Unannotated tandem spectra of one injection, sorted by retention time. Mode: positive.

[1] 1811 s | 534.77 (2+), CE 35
156.00 <50>  237.00 <9>  255.11 <21>  259.09 <11>  349.23 <8>
372.10 <9>  373.06 <15>  404.85 <14>  413.77 <17>  441.26 <15>
468.31 <18>  469.31 <30>  470.13 <11>  473.12 <17>  478.39 <35>
517.13 <12>  525.96 <100>  526.84 <13>  542.29 <20>  596.38 <17>
671.29 <12>  697.39 <30>  698.38 <16>  782.33 <22>  783.35 <22>
797.28 <10>  800.35 <40>  801.37 <21>  814.30 <27>  815.43 <9>
826.36 <13>  895.43 <12>  896.38 <31>  897.35 <22>  913.37 <67>
914.42 <31>

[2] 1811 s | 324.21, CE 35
212.00 <3>  268.11 <100>

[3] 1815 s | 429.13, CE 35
145.90 <100>  307.87 <13>

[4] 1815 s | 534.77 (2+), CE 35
155.95 <44>  255.03 <17>  372.05 <14>  373.21 <7>  404.75 <21>
405.43 <11>  413.76 <7>  441.25 <25>  468.20 <15>  469.21 <30>
469.84 <10>  473.12 <23>  478.49 <36>  517.10 <7>  526.05 <100>
542.25 <14>  596.40 <21>  653.52 <8>  654.34 <7>  671.36 <15>
697.35 <38>  698.40 <12>  715.37 <7>  782.30 <14>  783.32 <14>
797.41 <9>  800.37 <36>  801.34 <10>  814.42 <23>  826.43 <14>
878.32 <8>  895.32 <7>  896.33 <41>  897.34 <14>  913.38 <71>
914.45 <29>

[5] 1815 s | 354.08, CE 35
176.92 <8>  207.82 <11>  224.91 <100>  278.98 <9>

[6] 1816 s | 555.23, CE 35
170.02 <20>  197.74 <38>  341.23 <10>  375.34 <18>  376.14 <51>
393.22 <100>  537.23 <49>

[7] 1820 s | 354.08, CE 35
176.95 <8>  207.91 <11>  224.94 <100>  279.01 <10>

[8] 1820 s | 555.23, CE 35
169.95 <23>  197.28 <15>  198.00 <22>  250.14 <3>  341.18 <9>
375.33 <20>  376.18 <50>  393.24 <100>  473.44 <6>  482.76 <15>
537.22 <51>  539.85 <4>  546.46 <5>

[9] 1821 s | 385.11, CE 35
145.91 <9>  223.01 <100>  251.99 <4>  352.17 <5>  367.08 <8>

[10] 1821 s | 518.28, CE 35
170.96 <4>  201.10 <11>  225.08 <11>  231.12 <8>  249.11 <99>
270.09 <17>  330.12 <9>  343.18 <8>  348.16 <54>  353.16 <10>
371.12 <100>  419.96 <4>  437.86 <7>  482.28 <13>  500.23 <79>

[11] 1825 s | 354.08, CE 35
177.00 <7>  207.95 <11>  224.92 <100>  278.97 <10>

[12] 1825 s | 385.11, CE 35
145.95 <8>  222.93 <100>  352.11 <4>  367.10 <9>

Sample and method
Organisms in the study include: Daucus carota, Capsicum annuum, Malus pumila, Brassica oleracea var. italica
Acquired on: LTQ-FT (Thermo Fisher Scientific)
This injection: tissue: shoot; organism: Brassica rapa var. pekinensis; isolate: KDRI2022_SE62_KP005
Title: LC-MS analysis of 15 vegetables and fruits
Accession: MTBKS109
